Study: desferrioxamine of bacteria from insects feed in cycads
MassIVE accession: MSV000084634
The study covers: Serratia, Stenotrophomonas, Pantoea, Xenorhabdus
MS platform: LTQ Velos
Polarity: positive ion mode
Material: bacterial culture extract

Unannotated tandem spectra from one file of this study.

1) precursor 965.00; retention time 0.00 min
391.138 (4) 537.095 (10) 622.194 (4) 632.169 (4) 638.133 (4)
650.194 (24) 707.215 (11) 715.195 (10) 716.183 (4) 723.205 (9)
733.206 (61) 734.156 (6) 751.200 (100) 751.851 (5) 755.177 (11)
852.211 (16) 947.278 (39) 948.292 (4)

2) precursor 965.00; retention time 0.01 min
391.132 (4) 537.096 (10) 622.194 (4) 632.170 (4) 638.133 (4)
650.194 (23) 689.190 (4) 707.215 (11) 715.194 (10) 716.185 (4)
723.206 (9) 733.206 (61) 734.156 (6) 751.200 (100) 751.851 (5)
755.217 (12) 852.210 (16) 947.278 (39)

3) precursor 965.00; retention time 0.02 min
391.136 (4) 537.095 (10) 622.191 (4) 632.170 (4) 638.133 (4)
650.192 (23) 689.189 (4) 707.214 (10) 715.193 (10) 716.184 (4)
723.205 (9) 733.205 (61) 734.155 (6) 751.199 (100) 751.850 (5)
755.215 (12) 852.209 (16) 947.276 (39)

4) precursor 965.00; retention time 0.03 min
391.135 (4) 537.094 (10) 622.189 (4) 632.169 (4) 638.131 (4)
650.190 (23) 689.187 (4) 707.213 (10) 715.192 (10) 716.183 (4)
723.202 (9) 733.204 (61) 734.189 (6) 751.196 (100) 751.848 (5)
755.216 (12) 852.207 (16) 947.272 (39)

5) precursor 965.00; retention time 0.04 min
391.128 (4) 409.127 (3) 537.093 (10) 622.187 (4) 632.167 (4)
638.129 (4) 650.188 (22) 689.184 (3) 707.210 (10) 715.190 (9)
716.181 (4) 723.201 (9) 733.202 (58) 734.187 (6) 751.227 (100)
755.214 (11) 852.205 (15) 947.270 (37)

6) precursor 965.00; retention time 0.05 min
391.128 (4) 537.096 (10) 622.188 (4) 632.170 (4) 638.131 (4)
650.191 (22) 689.187 (3) 707.213 (10) 715.192 (9) 716.155 (4)
723.202 (9) 733.204 (58) 734.153 (6) 751.229 (100) 755.215 (11)
852.208 (15) 947.274 (37) 948.294 (4)

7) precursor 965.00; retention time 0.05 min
391.128 (4) 409.128 (3) 537.097 (10) 622.189 (4) 632.170 (4)
638.131 (4) 650.192 (22) 707.215 (10) 715.192 (9) 716.155 (4)
723.202 (9) 733.205 (58) 734.153 (6) 751.231 (100) 755.215 (11)
852.212 (15) 947.276 (37) 948.297 (4)

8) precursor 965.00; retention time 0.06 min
391.132 (4) 409.127 (3) 537.097 (10) 622.188 (4) 632.169 (4)
638.130 (4) 650.191 (22) 707.214 (10) 715.191 (9) 716.154 (4)
723.200 (9) 733.204 (58) 734.152 (6) 751.229 (100) 755.174 (10)
852.208 (15) 947.274 (37) 948.293 (4)

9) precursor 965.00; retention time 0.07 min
391.133 (4) 409.128 (3) 537.098 (10) 622.188 (4) 632.171 (4)
638.130 (4) 650.191 (22) 707.215 (10) 715.192 (9) 716.155 (4)
723.202 (9) 733.205 (57) 734.153 (6) 751.230 (100) 755.174 (10)
852.209 (15) 947.275 (37) 948.292 (4)

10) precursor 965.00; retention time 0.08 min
391.128 (4) 409.127 (3) 537.098 (10) 622.188 (4) 632.171 (4)
638.130 (4) 650.191 (22) 707.215 (10) 715.193 (9) 716.155 (4)
723.201 (9) 733.205 (57) 734.153 (6) 751.230 (100) 755.174 (10)
852.209 (15) 947.275 (37) 948.292 (4)

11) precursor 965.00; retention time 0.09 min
391.128 (4) 409.126 (3) 537.098 (10) 622.188 (4) 632.170 (4)
638.130 (4) 650.191 (22) 707.215 (10) 715.193 (9) 716.155 (4)
723.201 (9) 733.205 (57) 734.153 (6) 751.230 (100) 755.174 (10)
852.209 (15) 947.275 (37) 948.379 (4)

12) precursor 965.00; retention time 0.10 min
391.129 (4) 537.096 (10) 622.188 (4) 632.170 (4) 638.130 (4)
650.190 (22) 689.185 (3) 707.214 (10) 715.192 (9) 716.154 (4)
723.202 (9) 733.204 (57) 734.153 (6) 751.230 (100) 755.174 (10)
852.210 (15) 947.274 (37) 948.288 (4)

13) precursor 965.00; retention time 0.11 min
391.129 (4) 409.125 (3) 537.095 (10) 622.186 (4) 632.170 (4)
638.127 (4) 650.190 (22) 689.184 (3) 707.213 (10) 715.191 (9)
716.153 (4) 723.202 (9) 733.204 (57) 734.153 (5) 751.230 (100)
755.214 (11) 852.209 (15) 947.274 (37)

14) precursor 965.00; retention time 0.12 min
391.126 (4) 537.098 (10) 622.189 (4) 632.172 (4) 638.130 (4)
650.193 (22) 689.187 (3) 707.217 (10) 715.194 (9) 716.155 (4)
723.205 (9) 733.208 (57) 734.155 (6) 751.234 (100) 755.217 (11)
852.212 (15) 947.279 (37) 948.293 (4)

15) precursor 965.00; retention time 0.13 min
391.125 (4) 409.126 (3) 537.097 (10) 622.188 (4) 632.170 (4)
638.129 (4) 650.192 (22) 689.187 (3) 707.214 (10) 715.193 (9)
716.154 (4) 723.204 (9) 733.206 (57) 734.155 (5) 751.232 (100)
755.216 (11) 852.212 (15) 947.277 (37)

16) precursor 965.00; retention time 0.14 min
391.124 (4) 409.126 (3) 537.097 (10) 622.188 (4) 632.170 (4)
638.129 (4) 650.192 (22) 689.188 (3) 707.215 (10) 715.193 (9)
716.155 (4) 723.205 (9) 733.206 (57) 734.155 (5) 751.232 (100)
755.216 (11) 852.212 (15) 947.277 (37)

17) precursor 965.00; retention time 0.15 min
391.124 (4) 409.125 (3) 537.097 (10) 622.188 (4) 632.171 (4)
638.161 (4) 650.193 (22) 689.188 (3) 707.214 (10) 715.194 (9)
716.156 (4) 723.205 (9) 733.206 (57) 734.155 (5) 751.234 (100)
755.217 (11) 852.212 (15) 947.278 (37)

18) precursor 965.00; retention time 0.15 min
391.121 (4) 409.123 (3) 537.096 (10) 622.186 (4) 632.168 (4)
638.130 (4) 650.191 (22) 689.187 (3) 707.211 (10) 715.192 (9)
716.154 (4) 723.203 (9) 733.204 (57) 734.153 (5) 751.231 (100)
755.215 (11) 852.209 (15) 947.275 (37)

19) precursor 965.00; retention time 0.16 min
391.121 (4) 409.124 (3) 537.095 (10) 622.187 (4) 632.168 (4)
638.130 (4) 650.191 (22) 689.188 (3) 707.213 (10) 715.193 (9)
716.154 (4) 723.204 (9) 733.205 (57) 734.154 (5) 751.232 (100)
755.215 (11) 852.209 (15) 947.275 (37)

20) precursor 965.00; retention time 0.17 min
391.124 (4) 409.125 (3) 537.096 (10) 622.189 (4) 632.169 (4)
638.130 (4) 650.192 (22) 689.192 (3) 707.215 (10) 715.195 (9)
716.156 (4) 723.206 (9) 733.207 (57) 734.155 (5) 751.234 (100)
755.218 (11) 852.212 (15) 947.279 (37)

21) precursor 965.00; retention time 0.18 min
391.128 (4) 537.094 (10) 620.132 (3) 622.187 (4) 632.166 (4)
638.156 (4) 650.190 (22) 689.190 (3) 707.212 (10) 715.192 (9)
716.182 (4) 723.204 (9) 733.205 (57) 734.153 (5) 751.232 (100)
755.216 (11) 852.211 (15) 947.276 (37)

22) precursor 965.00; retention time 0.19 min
391.126 (4) 522.109 (3) 537.094 (10) 622.188 (4) 632.166 (4)
638.129 (4) 650.189 (22) 689.190 (3) 707.211 (10) 715.192 (9)
716.153 (4) 723.204 (9) 733.205 (57) 734.153 (5) 751.231 (100)
755.216 (11) 852.210 (15) 947.276 (37)

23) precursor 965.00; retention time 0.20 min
391.129 (4) 522.110 (3) 537.096 (10) 622.192 (4) 632.167 (4)
638.132 (4) 650.193 (22) 689.192 (3) 707.215 (10) 715.195 (9)
716.156 (4) 723.207 (9) 733.207 (57) 734.155 (5) 751.234 (100)
755.178 (10) 852.213 (15) 947.280 (37)

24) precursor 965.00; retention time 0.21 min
391.129 (4) 522.110 (3) 537.096 (10) 622.190 (4) 632.167 (4)
638.131 (4) 650.192 (22) 689.193 (3) 707.214 (10) 715.194 (9)
716.156 (4) 723.206 (9) 733.207 (57) 734.155 (5) 751.233 (100)
755.219 (11) 852.215 (15) 947.278 (37)

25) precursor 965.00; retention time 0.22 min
391.127 (4) 537.094 (10) 620.133 (3) 622.189 (4) 632.164 (4)
638.131 (4) 650.190 (22) 689.190 (3) 707.213 (10) 715.191 (9)
716.154 (4) 723.205 (9) 733.205 (57) 734.153 (5) 751.231 (100)
755.216 (11) 852.212 (15) 947.276 (37)

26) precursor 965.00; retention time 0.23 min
391.107 (4) 537.093 (10) 620.133 (3) 622.191 (4) 632.164 (4)
638.130 (4) 650.190 (22) 689.190 (3) 707.213 (10) 715.191 (9)
716.154 (4) 723.204 (9) 733.205 (57) 734.153 (6) 751.231 (100)
755.215 (11) 852.213 (15) 947.276 (37)

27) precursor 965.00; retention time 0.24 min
391.134 (4) 409.125 (3) 537.096 (10) 622.191 (4) 632.164 (4)
638.130 (4) 650.189 (22) 689.190 (3) 707.213 (10) 715.191 (9)
716.155 (4) 723.205 (9) 733.204 (57) 734.152 (6) 751.231 (100)
755.215 (11) 852.214 (15) 947.276 (37)

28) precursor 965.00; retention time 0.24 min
391.138 (4) 409.127 (4) 537.098 (10) 622.192 (4) 632.168 (4)
638.134 (4) 650.192 (24) 707.219 (10) 715.195 (9) 716.186 (4)
723.208 (9) 733.208 (61) 734.155 (6) 751.200 (100) 751.861 (6)
755.219 (12) 852.216 (16) 947.279 (39)

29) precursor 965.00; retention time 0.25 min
391.137 (4) 409.128 (4) 537.099 (10) 622.192 (4) 632.169 (4)
638.135 (4) 650.193 (24) 707.187 (10) 715.195 (10) 716.187 (4)
723.208 (9) 733.208 (61) 734.155 (6) 751.200 (100) 751.862 (6)
755.220 (12) 852.214 (16) 947.280 (39)
